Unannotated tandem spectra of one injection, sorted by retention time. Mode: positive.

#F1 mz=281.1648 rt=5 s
121.030:3 122.033:4 123.034:4 149.023:55 150.026:86 151.028:100 205.088:3 206.089:5 207.090:13 239.143:2 281.163:13

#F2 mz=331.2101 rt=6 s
59.064:7 91.055:11 92.059:8 149.021:50 150.026:46 151.028:40 206.087:11 207.092:11 281.163:20 309.139:9 309.214:10 309.233:7 314.154:16 331.211:100

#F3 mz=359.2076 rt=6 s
59.062:9 150.025:11 163.076:27 206.089:7 256.169:7 301.150:19 302.146:47 314.153:23 331.209:100 342.098:38 343.101:7 343.172:48 343.211:8 359.206:79

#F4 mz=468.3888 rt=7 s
133.086:15 149.019:7 152.063:8 163.076:9 283.173:34 301.138:7 302.145:20 331.014:7 331.139:7 331.208:66 342.095:28 343.176:32 359.149:14 359.203:100

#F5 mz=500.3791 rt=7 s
59.050:22 175.133:20 283.176:44 302.142:17 331.206:36 343.179:18 359.199:41 359.220:23 468.300:42 468.328:46 468.372:19 468.396:41 483.354:61 500.380:100

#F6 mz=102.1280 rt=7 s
60.044:100 60.080:16

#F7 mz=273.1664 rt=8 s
59.063:7 149.023:100 160.112:2 251.047:8 251.083:3 251.164:5 251.185:12 251.233:3 273.168:47

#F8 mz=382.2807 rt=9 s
59.050:3 87.046:4 115.075:9 149.023:100 175.135:7 205.088:9 279.152:9 324.203:15 324.246:8 337.224:23 347.247:4 354.255:5 365.227:10 382.281:11

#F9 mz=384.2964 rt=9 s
59.050:27 149.023:100 175.133:25 233.175:12 279.159:19 302.145:14 324.206:14 337.219:28 354.245:11 365.214:15 367.267:83 382.253:23 382.280:30 382.305:13

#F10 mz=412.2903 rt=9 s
59.051:16 117.092:13 149.024:26 175.133:22 203.132:14 233.177:23 279.166:12 309.224:13 367.267:63 382.244:16 382.270:14 384.331:100 395.267:43 396.259:33

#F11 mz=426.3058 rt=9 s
101.057:24 131.070:18 149.025:27 175.134:38 203.123:22 367.271:68 382.284:19 384.292:35 384.339:100 395.257:24 395.275:38 396.260:46 409.268:34 412.283:47

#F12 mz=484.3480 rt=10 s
175.132:26 217.144:29 233.174:26 279.157:31 337.215:29 365.204:24 367.273:100 384.334:92 395.258:47 396.253:70 409.284:57 412.289:68 426.284:26 426.309:51

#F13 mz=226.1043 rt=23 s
114.892:7 126.021:53 141.001:3 144.084:4 163.976:100 164.006:8 164.124:8 164.163:5 167.028:10 170.849:11

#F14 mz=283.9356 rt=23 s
135.029:3 136.061:29 152.056:19 163.977:3 185.958:42 201.933:100 207.985:2 267.963:5 268.104:22 283.935:11

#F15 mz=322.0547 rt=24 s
152.056:15 153.040:2 165.962:2 185.959:27 190.009:3 201.933:100 207.988:5 267.959:5 268.103:19 283.937:11 284.099:3 322.055:17

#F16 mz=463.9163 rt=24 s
136.940:23 201.933:93 218.943:81 234.917:21 283.938:15 284.976:11 299.909:20 300.947:100 316.919:50 317.117:11 365.942:26 398.925:43 399.160:12 463.919:16

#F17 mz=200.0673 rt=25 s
57.043:7 59.055:4 98.973:16 116.991:5 123.082:7 140.003:10 140.093:3 140.994:54 142.104:24 158.008:5 165.087:12 182.133:10 183.063:4 200.068:100

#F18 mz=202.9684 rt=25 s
120.966:81 125.052:3 140.011:5 140.994:18 142.103:12 147.082:3 165.087:4 168.111:3 171.105:3 182.130:14 183.100:3 200.069:100 200.146:17 202.968:59

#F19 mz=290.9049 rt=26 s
96.926:14 138.937:14 186.996:5 200.071:6 202.937:5 202.969:100 203.060:4 220.939:10 221.115:10 225.052:5 284.973:44 285.110:60 285.144:13 290.904:49

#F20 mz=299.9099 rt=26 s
201.933:74 202.970:11 212.975:8 258.959:3 284.970:8 285.114:14 290.906:9 291.073:5 291.100:7 294.877:8 295.013:100 295.097:22 295.135:14 299.906:8

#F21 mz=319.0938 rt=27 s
136.940:13 138.938:21 201.934:4 202.969:2 218.943:18 220.941:8 236.915:4 294.877:1 295.013:6 295.103:1 299.915:1 300.947:11 301.140:26 319.096:100

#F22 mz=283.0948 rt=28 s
114.961:4 119.048:11 119.084:5 133.064:5 133.103:4 135.078:5 136.939:100 143.084:4 179.103:8 234.916:43 235.134:13 235.170:28 265.185:7 283.094:57

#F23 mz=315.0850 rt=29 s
59.062:23 153.053:4 209.116:16 213.146:5 234.915:7 235.170:10 237.112:22 255.120:10 283.090:22 283.127:22 283.151:9 311.126:74 311.169:42 315.088:100

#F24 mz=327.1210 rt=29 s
136.939:3 218.943:12 234.917:6 283.098:2 283.133:3 311.120:6 311.181:2 315.086:10 315.121:2 315.181:4 316.920:8 317.054:2 317.114:100 327.119:29

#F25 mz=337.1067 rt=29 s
59.062:7 136.940:3 218.943:10 234.914:4 255.098:3 311.121:5 315.079:8 316.924:6 317.055:4 317.112:100 327.074:7 327.121:49 327.173:9 337.109:23

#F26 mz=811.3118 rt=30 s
425.135:100 453.168:24 811.310:13

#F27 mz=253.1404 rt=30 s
55.059:5 91.054:7 107.084:19 119.088:52 120.057:8 121.104:17 133.062:13 135.079:100 135.114:6 141.090:7 149.131:10 151.072:16 195.137:7 235.160:6

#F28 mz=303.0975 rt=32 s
135.080:20 138.938:12 147.065:6 149.022:20 150.027:27 151.027:35 207.092:8 254.180:6 261.110:20 277.085:61 277.178:7 281.117:42 281.142:100 281.205:10

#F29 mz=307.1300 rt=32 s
138.936:2 150.028:3 151.027:5 250.196:3 261.109:9 268.195:3 277.087:28 281.110:7 281.139:30 281.169:11 286.213:5 303.117:100 303.204:4 303.225:3

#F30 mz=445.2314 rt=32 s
59.063:59 194.115:3 224.110:2 261.108:1 277.084:3 281.136:7 303.115:17 307.099:2 307.129:4 307.170:10 307.232:1 445.234:100

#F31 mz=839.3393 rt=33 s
425.136:40 445.235:2 453.167:100 839.343:24

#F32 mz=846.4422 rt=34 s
119.085:13 135.080:5 281.139:15 295.118:4 397.202:4 413.896:2 415.212:100 432.238:56 437.194:2 846.445:40

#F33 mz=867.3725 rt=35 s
437.195:2 451.731:7 453.167:100 454.059:23 454.253:6 454.396:29 454.722:38 454.883:17 455.063:12 867.373:30

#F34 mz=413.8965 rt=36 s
88.114:19 115.052:6 119.083:15 119.095:4 133.065:56 145.103:19 155.013:40 159.079:13 173.101:3 230.142:3 247.082:100 247.104:16 247.130:28 397.291:16

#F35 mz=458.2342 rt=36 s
119.086:100 120.088:6 133.069:5 135.077:12 143.056:3 155.018:3 247.077:27 247.134:2 247.171:7 414.212:13 414.230:4 441.209:42 452.153:8 458.236:10

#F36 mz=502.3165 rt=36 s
88.113:51 415.213:1 416.216:1 473.266:40 475.277:16 502.316:100

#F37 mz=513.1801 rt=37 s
453.164:4 471.167:2 473.266:20 475.284:7 502.317:100 513.181:22

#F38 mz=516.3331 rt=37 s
101.107:3 102.129:59 415.215:3 453.165:5 471.172:5 473.262:19 475.282:6 502.317:100 513.178:40 513.287:2 516.329:58

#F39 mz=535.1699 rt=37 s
437.192:5 453.167:100 471.166:3 473.263:8 475.279:2 502.313:52 513.181:18 516.332:42 535.166:10

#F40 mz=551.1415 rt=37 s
437.194:2 453.167:100 473.267:3 502.316:17 513.181:6 516.330:15 535.166:4 535.335:2 551.142:3

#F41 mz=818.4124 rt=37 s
119.086:12 135.081:3 281.138:6 387.182:23 404.207:16 415.212:100 432.238:62 453.168:80 502.316:11 513.180:4 516.330:8 551.139:3 551.322:11 818.420:23

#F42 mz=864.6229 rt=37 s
119.085:5 135.082:2 267.123:2 281.138:6 387.180:25 404.207:9 415.212:100 432.237:42 453.167:37 502.314:6 516.329:3 551.322:4 818.420:18

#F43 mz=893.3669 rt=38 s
281.139:4 387.183:21 404.208:8 415.211:100 432.237:44 453.166:63 478.169:3 479.162:27 502.320:4 516.336:7 551.323:3 818.408:20 864.502:3 893.371:12

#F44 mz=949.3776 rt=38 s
281.141:3 387.187:11 404.204:5 415.212:55 432.238:22 453.167:100 454.178:4 479.165:34 535.168:20 818.420:17 867.364:3 889.342:3 893.365:18 949.364:10

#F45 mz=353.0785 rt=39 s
149.059:100 315.122:20 332.151:6 353.078:28

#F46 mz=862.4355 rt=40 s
119.085:3 297.133:4 337.105:6 415.209:18 431.205:5 432.237:12 437.193:100 448.234:3 453.167:53 751.310:11 862.441:3

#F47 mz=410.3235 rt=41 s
119.086:6 133.064:3 135.117:4 195.124:12 215.177:5 263.127:6 281.137:24 281.257:5 321.264:4 339.268:8 357.280:92 375.295:13 397.201:100 410.327:27

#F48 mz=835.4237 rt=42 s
421.220:35 437.195:3 453.168:100 767.298:2 767.481:2 835.428:17

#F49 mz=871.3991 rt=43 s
421.219:21 437.194:2 453.166:27 454.170:27 455.168:85 456.171:100 457.172:61 835.424:12

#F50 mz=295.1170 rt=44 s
121.102:5 123.081:5 133.065:100 133.102:4 162.090:6 165.018:9 222.120:5 249.229:9 253.195:14 271.153:19 271.188:10 271.227:34 277.214:10 295.119:21

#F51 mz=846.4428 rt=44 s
119.086:13 135.080:5 281.139:14 295.118:4 397.202:4 413.896:2 415.212:100 432.238:51 437.196:6 846.444:34

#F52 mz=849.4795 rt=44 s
119.086:11 135.081:4 281.139:11 415.214:100 416.217:26 417.219:25 418.221:12 432.240:14 433.242:12 434.246:12 435.169:8 435.248:6 437.195:9 846.451:4

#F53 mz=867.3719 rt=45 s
437.195:2 451.731:4 453.168:100 454.250:2 454.395:3 454.883:3 867.374:41

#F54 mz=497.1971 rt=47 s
175.015:23 227.046:3 229.055:3 231.078:5 275.068:9 331.132:88 363.130:3 387.195:100 404.221:6 437.193:11 497.202:23

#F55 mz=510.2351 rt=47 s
165.030:3 175.014:4 275.068:3 331.131:33 363.128:4 377.092:9 387.193:34 395.102:28 433.153:14 437.195:9 451.165:84 493.211:100 497.204:24 510.241:24

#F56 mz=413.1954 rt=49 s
133.064:26 157.103:3 175.015:6 227.048:5 230.249:4 242.248:3 257.056:11 263.128:5 279.124:9 290.269:18 313.120:96 369.182:100 386.210:14 413.196:9

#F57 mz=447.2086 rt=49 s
119.085:35 120.090:17 133.100:37 134.103:16 135.078:14 165.032:14 313.121:16 353.186:13 369.182:21 415.212:66 425.148:66 429.231:68 430.231:54 447.208:100

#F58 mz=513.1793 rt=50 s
379.105:3 453.168:100 467.181:34 471.159:2 513.180:28

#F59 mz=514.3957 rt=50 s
100.112:4 119.084:2 133.085:3 251.057:3 337.095:3 371.225:3 379.104:5 415.214:2 453.166:100 467.183:25 471.161:3 471.181:4 497.370:4 514.400:17

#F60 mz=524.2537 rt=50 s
331.130:9 377.090:4 387.192:8 395.101:14 433.153:6 451.164:100 453.166:28 467.183:8 507.228:6 513.177:13 514.180:5 514.318:6 514.394:7 524.254:16

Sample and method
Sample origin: Mus musculus
Sample: time: 1 year old; material: retinal tissue; method: QTOF positive mode; sex: male
Study: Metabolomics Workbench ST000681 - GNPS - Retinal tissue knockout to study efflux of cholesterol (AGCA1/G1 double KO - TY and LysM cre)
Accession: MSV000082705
